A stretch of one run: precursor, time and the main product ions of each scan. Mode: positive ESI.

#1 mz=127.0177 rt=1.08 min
Peak|mass/charge|RA
1|81.0427|6
2|82.0725|7
3|84.0497|4
4|84.9661|100
5|87.0000|4
6|94.9975|3
7|102.9763|30
8|104.0019|21
9|120.9869|21
10|123.0210|7

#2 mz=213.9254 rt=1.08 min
Peak|mass/charge|RA
1|84.9670|100
2|102.9760|33
3|120.9844|13
4|133.9866|8
5|138.9993|11
6|168.9804|7
7|174.9885|11
8|183.9213|7
9|203.9390|17
10|213.9273|5

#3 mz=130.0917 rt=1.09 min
Peak|mass/charge|RA
1|79.0292|7
2|84.9653|32
3|88.9618|9
4|95.0004|11
5|104.0023|100
6|104.9995|7
7|106.9708|7
8|113.0057|43
9|116.9377|8
10|120.9863|9

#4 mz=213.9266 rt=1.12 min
Peak|mass/charge|RA
1|84.9668|100
2|90.9573|9
3|102.9773|25
4|120.9836|9
5|142.9880|8
6|143.9890|11
7|168.9802|9
8|174.9869|12
9|203.9486|9
10|204.9489|12

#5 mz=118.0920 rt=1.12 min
Peak|mass/charge|RA
1|75.0070|7
2|78.9945|6
3|91.0647|7
4|95.0005|23
5|104.0025|100
6|104.9974|6
7|111.9733|5
8|113.0079|16
9|115.0120|14
10|118.0921|29

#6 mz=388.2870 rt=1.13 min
Peak|mass/charge|RA
1|77.0491|19
2|139.0084|24
3|141.0305|13
4|155.0024|18
5|157.0188|95
6|159.0338|13
7|173.0130|100
8|175.0272|32
9|181.0533|18
10|253.1482|13

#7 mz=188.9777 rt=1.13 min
Peak|mass/charge|RA
1|83.0942|9
2|84.9674|100
3|94.0373|9
4|102.9728|16
5|112.9705|12
6|128.0237|9
7|131.9795|11
8|138.9948|22
9|141.9978|9
10|188.9750|12

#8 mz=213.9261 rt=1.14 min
Peak|mass/charge|RA
1|84.9669|100
2|102.9768|27
3|120.9854|22
4|133.9864|14
5|142.9905|32
6|143.9865|9
7|174.9893|12
8|186.9390|11
9|203.9424|17
10|204.9481|18

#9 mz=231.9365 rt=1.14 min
Peak|mass/charge|RA
1|84.9670|24
2|100.9735|22
3|134.0053|26
4|158.9308|23
5|183.9147|23
6|203.9408|100
7|204.9522|63
8|212.9218|25
9|213.9176|43
10|227.9630|33

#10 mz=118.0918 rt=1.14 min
Peak|mass/charge|RA
1|76.9376|4
2|82.0702|4
3|93.0480|3
4|94.9819|7
5|97.0021|6
6|102.9655|8
7|104.0028|100
8|105.9993|6
9|113.0091|14
10|118.0914|21

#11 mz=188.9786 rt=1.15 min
Peak|mass/charge|RA
1|84.9667|100
2|102.9780|34
3|120.9864|14
4|121.9737|17
5|134.9460|14
6|138.9968|26
7|141.9979|21
8|152.9558|14
9|170.9625|17
10|188.9803|29

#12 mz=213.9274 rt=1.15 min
Peak|mass/charge|RA
1|84.9665|100
2|102.9776|23
3|120.9877|10
4|142.9899|15
5|144.0030|13
6|186.9395|10
7|202.9581|10
8|203.9405|22
9|204.9525|16
10|205.9541|9

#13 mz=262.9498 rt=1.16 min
Peak|mass/charge|RA
1|84.9649|68
2|102.0231|24
3|155.0248|43
4|171.0191|36
5|172.9833|25
6|178.9564|25
7|218.9125|31
8|234.9544|100
9|244.9389|38
10|252.9640|45

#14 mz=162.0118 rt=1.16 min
Peak|mass/charge|RA
1|79.0281|16
2|84.9664|48
3|85.0343|11
4|90.9295|10
5|104.0012|17
6|115.9823|11
7|123.0159|16
8|133.9848|36
9|142.9903|100
10|151.9804|11

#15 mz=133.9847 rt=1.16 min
Peak|mass/charge|RA
1|91.0600|6
2|96.9973|9
3|97.0125|7
4|103.9797|7
5|104.0028|18
6|106.9673|6
7|115.9733|11
8|116.9355|12
9|124.9771|7
10|133.9852|100

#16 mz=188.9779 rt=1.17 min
Peak|mass/charge|RA
1|84.9666|100
2|102.9783|23
3|108.9642|9
4|115.9851|7
5|118.9528|9
6|120.9861|9
7|121.9706|7
8|138.9977|10
9|170.9718|11
10|188.9774|14

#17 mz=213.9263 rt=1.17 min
Peak|mass/charge|RA
1|84.9668|100
2|102.9750|45
3|120.9857|18
4|142.9902|10
5|143.9917|10
6|168.9315|8
7|174.9930|9
8|184.9764|12
9|186.9404|13
10|203.9422|24

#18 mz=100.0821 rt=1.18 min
Peak|mass/charge|RA
1|82.0740|21
2|97.0368|6
3|100.0817|100

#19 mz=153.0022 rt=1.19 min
Peak|mass/charge|RA
1|97.0144|100
2|104.0026|39
3|107.0008|20
4|107.9563|20
5|110.0427|26
6|125.0062|27
7|125.9664|24
8|134.9454|38
9|136.0799|25
10|142.9866|41

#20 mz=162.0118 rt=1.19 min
Peak|mass/charge|RA
1|74.9597|19
2|84.9682|100
3|97.0116|25
4|104.0016|24
5|104.1359|21
6|113.0054|19
7|113.9706|17
8|133.9837|49
9|142.9874|69
10|151.9936|33

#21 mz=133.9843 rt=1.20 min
Peak|mass/charge|RA
1|88.9583|14
2|90.9567|10
3|95.0025|23
4|97.0020|27
5|97.0144|20
6|104.0021|43
7|108.9677|15
8|115.9718|18
9|124.9783|15
10|133.9855|100

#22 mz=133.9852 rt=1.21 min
Peak|mass/charge|RA
1|78.9927|18
2|79.0637|14
3|87.0033|9
4|87.1076|10
5|97.0159|49
6|104.0017|27
7|106.9971|10
8|107.0584|13
9|124.9830|12
10|133.9866|100

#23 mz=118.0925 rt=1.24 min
Peak|mass/charge|RA
1|90.9538|8
2|94.9987|3
3|95.9865|4
4|97.0027|10
5|98.9615|3
6|104.0016|100
7|104.9984|4
8|113.0051|24
9|115.0152|8
10|118.0916|6

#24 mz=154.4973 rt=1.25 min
Peak|mass/charge|RA
1|86.9973|6
2|91.0310|6
3|97.0022|7
4|97.0173|15
5|112.0204|6
6|117.9508|7
7|133.9872|16
8|141.9984|8
9|142.9893|100
10|152.9585|11

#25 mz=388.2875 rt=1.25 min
Peak|mass/charge|RA
1|123.0115|15
2|139.0090|22
3|140.0132|11
4|157.0204|81
5|159.0332|17
6|171.0356|12
7|173.0132|100
8|174.0128|26
9|175.0289|21
10|191.0254|27

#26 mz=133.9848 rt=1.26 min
Peak|mass/charge|RA
1|77.0137|7
2|79.0032|8
3|97.0017|13
4|97.0168|18
5|105.0045|13
6|108.9611|7
7|110.9621|16
8|124.9562|9
9|124.9804|26
10|133.9862|100

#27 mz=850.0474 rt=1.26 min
Peak|mass/charge|RA
1|245.9399|9
2|246.9299|7
3|266.9293|11
4|319.9234|6
5|451.9557|6
6|543.9633|9
7|675.9838|22
8|694.0049|7
9|808.0015|100
10|809.0026|14

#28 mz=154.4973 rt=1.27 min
Peak|mass/charge|RA
1|79.0063|11
2|97.0004|20
3|108.0891|13
4|108.9662|17
5|112.0836|17
6|123.0199|12
7|133.9850|40
8|135.9555|18
9|136.9550|14
10|142.9881|100

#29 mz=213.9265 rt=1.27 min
Peak|mass/charge|RA
1|84.9670|100
2|102.9776|31
3|138.9964|13
4|142.9894|34
5|143.9859|33
6|170.9463|17
7|174.9910|18
8|188.9778|13
9|203.9377|26
10|204.9493|20

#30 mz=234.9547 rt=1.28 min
Peak|mass/charge|RA
1|169.9371|15
2|183.9167|9
3|186.9433|10
4|195.9208|13
5|203.9436|27
6|204.9517|37
7|205.9525|11
8|206.9503|11
9|231.9400|9
10|234.9535|100

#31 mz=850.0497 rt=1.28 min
Peak|mass/charge|RA
1|175.9923|9
2|245.9375|12
3|359.9448|10
4|411.9352|9
5|431.9378|9
6|563.9726|12
7|675.9824|25
8|693.9937|10
9|807.9988|100
10|809.0026|23

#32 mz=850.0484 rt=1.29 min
Peak|mass/charge|RA
1|175.9946|15
2|245.9391|16
3|247.9344|7
4|317.9317|10
5|359.9451|6
6|563.9702|7
7|596.7416|6
8|675.9884|13
9|808.0025|100
10|850.0490|10

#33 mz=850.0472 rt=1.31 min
Peak|mass/charge|RA
1|245.9390|12
2|248.9214|8
3|266.9290|6
4|319.9343|7
5|431.9421|9
6|543.9633|6
7|675.9781|18
8|693.9918|6
9|808.0026|100
10|809.0024|21

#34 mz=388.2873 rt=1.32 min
Peak|mass/charge|RA
1|139.0093|22
2|157.0177|100
3|158.0223|17
4|159.0392|13
5|171.0303|24
6|173.0150|49
7|174.0124|19
8|175.0282|24
9|191.0249|11
10|253.1456|15

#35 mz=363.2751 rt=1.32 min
Peak|mass/charge|RA
1|137.0104|17
2|153.0083|30
3|155.0216|28
4|157.0024|25
5|157.0167|36
6|171.0170|100
7|173.0083|22
8|251.1545|18
9|321.8820|19
10|323.8735|45

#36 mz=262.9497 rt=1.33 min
Peak|mass/charge|RA
1|84.9653|22
2|123.0140|20
3|131.0136|18
4|142.9915|19
5|171.0144|53
6|172.9672|24
7|188.9753|23
8|215.9388|21
9|234.9554|89
10|252.9664|100

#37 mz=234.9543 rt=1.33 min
Peak|mass/charge|RA
1|169.9372|7
2|174.9910|8
3|188.9521|11
4|201.9281|18
5|203.9432|27
6|204.9493|22
7|213.9308|7
8|216.9455|6
9|227.9591|6
10|234.9535|100

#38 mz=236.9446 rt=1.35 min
Peak|mass/charge|RA
1|108.9655|19
2|169.9384|36
3|179.0195|21
4|179.9335|18
5|183.9169|38
6|186.9406|22
7|201.9270|57
8|203.9410|100
9|204.9487|98
10|213.9297|31

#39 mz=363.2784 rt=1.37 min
Peak|mass/charge|RA
1|84.9691|17
2|141.0218|16
3|153.0114|18
4|155.0248|64
5|157.0043|22
6|171.0199|100
7|172.0167|19
8|173.0136|40
9|177.0094|15
10|323.8760|33

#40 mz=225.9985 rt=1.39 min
Peak|mass/charge|RA
1|84.9687|15
2|118.9487|15
3|122.9747|14
4|131.9806|16
5|158.9925|20
6|167.0391|15
7|174.9900|100
8|184.9700|44
9|202.9848|26
10|208.9499|16

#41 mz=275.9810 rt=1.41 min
Peak|mass/charge|RA
1|84.9651|26
2|95.9906|12
3|120.9869|11
4|203.9398|32
5|213.9283|23
6|234.9552|99
7|236.9651|14
8|238.9233|22
9|252.9656|100
10|264.9156|11

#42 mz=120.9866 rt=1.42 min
Peak|mass/charge|RA
1|78.9587|10
2|78.9819|9
3|84.9670|70
4|97.0014|100
5|97.9998|17
6|103.0599|11
7|104.0028|37
8|115.0112|40

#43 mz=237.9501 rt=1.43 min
Peak|mass/charge|RA
1|169.9367|45
2|170.9676|16
3|183.9135|19
4|186.9381|31
5|201.9272|33
6|203.9401|100
7|204.9463|38
8|213.9271|26
9|214.9284|23
10|219.9356|21

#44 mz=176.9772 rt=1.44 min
Peak|mass/charge|RA
1|84.9691|31
2|88.9564|27
3|95.0147|51
4|96.0145|23
5|97.0132|100
6|106.9983|25
7|108.9636|23
8|120.9911|25
9|125.0083|33
10|153.9601|30

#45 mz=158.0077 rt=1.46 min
Peak|mass/charge|RA
1|79.0040|10
2|97.0131|24
3|104.0027|13
4|108.9655|10
5|115.9755|6
6|125.0073|11
7|133.9852|34
8|142.9893|100
9|143.9883|4
10|151.9938|5

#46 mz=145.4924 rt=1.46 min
Peak|mass/charge|RA
1|88.9619|3
2|95.0009|3
3|95.0176|3
4|104.0000|7
5|108.9622|3
6|113.0083|3
7|128.0844|3
8|133.9850|26
9|142.9902|100
10|143.9870|4

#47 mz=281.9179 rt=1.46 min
Peak|mass/charge|RA
1|84.9678|12
2|182.0641|47
3|204.9415|9
4|210.0570|21
5|210.0966|34
6|238.0869|27
7|245.8945|11
8|263.9084|100
9|264.9088|10
10|281.9186|49

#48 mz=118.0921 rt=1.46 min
Peak|mass/charge|RA
1|90.9524|4
2|91.0622|10
3|95.0018|7
4|96.9998|13
5|100.0331|6
6|104.0034|100
7|105.0011|6
8|108.9699|6
9|113.0075|30
10|118.0931|18

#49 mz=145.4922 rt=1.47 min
Peak|mass/charge|RA
1|84.9667|13
2|104.0048|7
3|106.0011|5
4|117.0109|5
5|124.9785|9
6|126.0402|5
7|133.9846|100
8|142.9879|90
9|143.1194|4
10|143.9885|6

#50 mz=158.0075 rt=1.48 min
Peak|mass/charge|RA
1|97.0132|18
2|104.0031|11
3|106.9983|5
4|124.9797|5
5|125.0069|5
6|133.9845|39
7|134.1400|4
8|142.9900|100
9|143.9849|8
10|151.9928|7

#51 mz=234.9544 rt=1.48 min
Peak|mass/charge|RA
1|84.9673|19
2|169.9405|13
3|185.9310|13
4|203.9420|37
5|204.9477|29
6|205.9488|10
7|213.9276|9
8|216.9398|8
9|219.9378|12
10|234.9548|100

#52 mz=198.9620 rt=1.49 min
Peak|mass/charge|RA
1|84.9653|16
2|138.9961|15
3|146.9666|17
4|148.9794|18
5|161.0251|14
6|174.9803|100
7|176.9533|13
8|176.9818|64
9|192.9966|25
10|194.9962|50

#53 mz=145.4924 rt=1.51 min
Peak|mass/charge|RA
1|84.9657|11
2|90.9543|5
3|97.0013|5
4|102.9747|5
5|104.0026|8
6|106.9709|4
7|113.0055|5
8|133.9849|32
9|142.9902|100
10|143.9908|6

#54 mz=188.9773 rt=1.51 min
Peak|mass/charge|RA
1|84.9682|100
2|85.0368|9
3|91.9573|12
4|97.9739|13
5|102.9772|16
6|108.9627|15
7|113.9684|14
8|120.9860|13
9|134.9988|8
10|153.9608|10

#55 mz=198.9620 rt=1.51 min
Peak|mass/charge|RA
1|84.9663|29
2|97.0120|25
3|120.9903|14
4|135.9505|16
5|146.9651|25
6|163.0401|12
7|174.9803|100
8|176.9837|51
9|192.9913|13
10|194.9961|36

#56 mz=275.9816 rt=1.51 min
Peak|mass/charge|RA
1|84.9668|8
2|102.9780|13
3|149.0294|10
4|186.9978|9
5|204.9463|12
6|213.9209|13
7|234.9547|100
8|235.9613|11
9|252.9641|75
10|253.9649|14

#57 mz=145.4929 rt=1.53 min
Peak|mass/charge|RA
1|84.9662|7
2|90.9551|4
3|95.0154|4
4|97.0024|9
5|102.9766|8
6|104.0012|13
7|124.9772|9
8|133.9851|34
9|142.9892|100
10|143.9860|7

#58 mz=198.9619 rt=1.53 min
Peak|mass/charge|RA
1|84.9674|58
2|102.9867|13
3|108.9639|24
4|158.9669|30
5|174.9821|100
6|175.9753|13
7|176.9863|38
8|188.9792|20
9|192.9868|26
10|194.9942|34

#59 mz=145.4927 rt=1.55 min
Peak|mass/charge|RA
1|84.9675|3
2|85.9708|3
3|90.9539|4
4|97.0030|6
5|104.0025|15
6|106.9685|6
7|124.9819|3
8|133.9859|35
9|142.9898|100
10|143.9898|11

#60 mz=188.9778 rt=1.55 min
Peak|mass/charge|RA
1|84.9668|100
2|102.9743|42
3|108.9638|19
4|110.9685|19
5|113.9683|16
6|120.9860|23
7|131.9800|19
8|136.9566|18
9|137.9808|23
10|149.9908|20

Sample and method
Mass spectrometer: impact
Material: standard mix: sulfamethazine, sulfadimethoxine, sulfachloropyridazine, coumarin-314, sulfamethizole, amitriptyline
Method: aqueous extract, LC-MS positive
Run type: standard
Project: Leishmania major ear infection Apr 2017
Tags: cutaneous leishmaniasis, ear
MassIVE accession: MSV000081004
